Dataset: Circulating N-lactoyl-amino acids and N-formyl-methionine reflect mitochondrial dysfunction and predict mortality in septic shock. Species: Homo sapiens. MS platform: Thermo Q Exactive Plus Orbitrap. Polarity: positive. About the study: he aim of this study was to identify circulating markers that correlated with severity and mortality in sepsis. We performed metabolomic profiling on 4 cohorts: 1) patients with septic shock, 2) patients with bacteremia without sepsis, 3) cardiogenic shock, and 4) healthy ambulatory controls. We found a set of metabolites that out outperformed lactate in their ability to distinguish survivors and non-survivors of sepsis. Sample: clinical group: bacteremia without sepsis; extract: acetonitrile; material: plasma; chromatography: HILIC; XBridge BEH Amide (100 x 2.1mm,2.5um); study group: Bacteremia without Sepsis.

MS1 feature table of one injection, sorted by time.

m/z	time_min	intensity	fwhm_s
107.967	3.09	1.2e5	9
218.048	3.09	6.0e4	14
224.029	3.09	5.1e4	10
144.927	3.09	4.5e4	6
227.029	3.09	3.4e4	8
175.001	3.11	6.3e5	6
305.197	3.11	2.7e5	8
174.102	3.11	2.0e5	7
104.992	3.11	1.6e5	20
181.009	3.11	1.3e5	5
200.054	3.11	7.9e4	6
160.025	3.11	5.7e4	5
308.184	3.11	5.6e4	15
295.066	3.13	2.6e5	5
286.188	3.13	4.1e4	6
247.134	3.13	3.1e4	6
257.149	3.15	3.9e5	11
138.043	3.15	2.9e5	6
190.050	3.15	1.8e5	25
125.071	3.15	1.5e5	34
226.068	3.15	1.0e5	4
325.017	3.15	9.9e4	5
245.092	3.15	9.8e4	23
146.060	3.15	6.6e4	9
101.071	3.15	6.2e4	88
315.202	3.15	4.6e4	6
174.022	3.15	4.2e4	18
181.061	3.15	4.1e4	10
402.284	3.15	3.6e4	10
80.948	3.17	5.5e5	13
257.113	3.17	3.3e5	8
138.055	3.17	2.5e5	10
82.945	3.17	2.1e5	11
96.922	3.17	1.8e5	8
396.162	3.17	1.7e5	7
170.060	3.17	1.3e5	11
186.076	3.17	1.3e5	7
267.058	3.17	1.1e5	6
581.239	3.17	1.1e5	30
560.113	3.17	1.1e5	7
223.096	3.17	8.5e4	6
254.175	3.17	8.5e4	6
245.076	3.19	3.4e5	8
360.202	3.19	1.3e5	5
530.103	3.19	5.7e4	6
158.117	3.21	2.4e5	5
274.201	3.21	2.4e5	12
114.083	3.23	8.1e5	12
284.185	3.23	4.5e5	7
370.171	3.23	4.0e5	7
152.022	3.23	3.9e5	9
112.050	3.23	3.6e5	14
370.208	3.23	2.4e5	13
343.005	3.23	6.7e4	8
100.075	3.25	4.2e5	13
371.166	3.25	3.6e5	9
226.082	3.25	2.7e5	13
256.300	3.25	1.7e5	92
450.200	3.25	9.2e4	8
268.104	3.25	7.2e4	9
86.071	3.27	3.9e5	5
155.092	3.27	2.2e5	11
391.284	3.27	1.9e5	14
71.048	3.27	1.4e5	9
208.133	3.27	1.1e5	12
339.140	3.29	4.4e5	11
258.108	3.29	1.4e5	12
104.107	3.29	9.0e4	11
479.201	3.29	6.9e4	23
279.131	3.31	1.6e5	8
302.196	3.31	1.4e5	14
358.208	3.31	1.0e5	5
300.155	3.31	1.0e5	11
302.138	3.33	3.1e5	7
99.043	3.33	2.3e5	9
114.084	3.37	6.4e5	7
330.227	3.37	3.8e5	13
535.196	3.37	8.2e4	14
479.228	3.37	5.5e4	11
88.076	3.39	4.1e5	17
272.185	3.39	1.6e5	11
496.339	3.39	1.1e5	15
102.066	3.39	7.8e4	12
312.130	3.41	5.6e5	7
180.088	3.41	1.8e5	10
79.228	3.41	8.4e4	8
156.077	3.41	8.2e4	9
127.087	3.41	7.5e4	35
243.128	3.41	4.9e4	6
490.206	3.41	4.3e4	8
228.232	3.41	3.4e4	39
313.983	3.41	3.1e4	18
142.086	3.43	3.3e5	10
223.096	3.43	3.0e5	9
181.086	3.43	2.2e5	9
229.082	3.43	1.4e5	6
122.096	3.43	8.2e4	16
133.049	3.43	7.4e4	8
97.028	3.43	6.2e4	6
211.071	3.43	6.1e4	8
220.137	3.43	5.0e4	6
301.060	3.43	4.7e4	15
203.110	3.43	4.4e4	5
239.091	3.43	4.3e4	10
100.112	3.45	4.1e5	4
285.123	3.45	1.8e5	21
111.055	3.45	1.5e5	59
160.133	3.45	1.3e5	14
367.222	3.45	1.3e5	9
115.039	3.45	6.6e4	9
656.068	3.45	5.4e4	23
365.192	3.45	3.5e4	8
195.121	3.45	3.3e4	15
585.269	3.45	3.1e4	5
218.139	3.45	3.1e4	13
139.050	3.47	1.9e5	10
181.060	3.47	1.5e5	11
79.006	3.47	8.0e4	8
79.450	3.47	7.3e4	6
157.061	3.47	5.4e4	9
152.057	3.47	4.7e4	8
159.051	3.47	3.4e4	8
254.117	3.47	3.3e4	5
213.091	3.47	3.2e4	10
125.163	3.49	3.6e5	5
259.092	3.49	1.2e5	9
179.147	3.49	1.1e5	5
176.128	3.49	8.1e4	5
318.227	3.49	5.2e4	10
223.071	3.49	3.2e4	6
603.292	3.53	2.8e5	6
621.303	3.53	1.6e5	6
530.103	3.53	8.7e4	6
377.145	3.53	5.4e4	8
361.273	3.53	4.9e4	15
638.328	3.53	4.2e4	8
611.052	3.53	3.5e4	19
163.042	3.55	5.7e5	9
126.066	3.55	3.8e5	8
154.072	3.55	1.7e5	9
133.032	3.55	1.3e5	9
258.170	3.55	1.2e5	10
102.128	3.55	1.1e5	10
487.283	3.55	1.1e5	5
662.060	3.55	8.1e4	21
285.026	3.55	5.5e4	8
230.140	3.55	5.4e4	35
583.323	3.55	4.7e4	8
581.239	3.55	4.1e4	16
119.085	3.55	4.0e4	39
85.076	3.55	3.6e4	16
394.047	3.55	3.2e4	18
443.056	3.55	3.1e4	19
167.085	3.57	7.5e5	8
150.112	3.57	5.0e5	8
633.356	3.57	4.0e5	6
552.059	3.57	2.4e5	27
298.114	3.57	2.3e5	9
721.054	3.57	2.0e5	25
716.060	3.57	1.9e5	32
112.050	3.57	1.8e5	10
240.159	3.57	1.4e5	5
579.292	3.57	1.3e5	6
256.169	3.57	1.1e5	9
165.070	3.57	9.7e4	8
874.073	3.57	8.7e4	20
152.062	3.57	8.7e4	10
556.053	3.57	8.7e4	25
597.303	3.57	8.2e4	6
584.258	3.57	7.0e4	6
234.040	3.57	6.3e4	21
183.080	3.57	5.8e4	6
78.784	3.57	5.5e4	25
207.049	3.57	5.2e4	9
418.553	3.57	4.8e4	20
99.044	3.57	4.7e4	10
416.315	3.57	4.4e4	6
153.066	3.57	3.5e4	33
485.267	3.60	5.3e5	6
182.067	3.60	1.2e5	9
338.150	3.60	9.3e4	9
872.075	3.60	5.6e4	24
112.112	3.60	3.7e4	16
448.050	3.62	8.4e5	25
391.053	3.62	7.6e5	21
497.059	3.62	5.0e5	24
442.059	3.62	4.3e5	25
227.175	3.62	4.1e5	8
554.056	3.62	2.0e5	25
591.345	3.62	1.6e5	5
660.063	3.62	1.2e5	23
397.044	3.62	1.2e5	21
550.062	3.62	1.2e5	30
192.069	3.62	1.2e5	15
79.450	3.62	1.1e5	14
607.058	3.62	1.1e5	27
505.047	3.62	8.1e4	19
158.117	3.62	7.9e4	10
341.044	3.62	7.7e4	21
589.301	3.62	7.4e4	8
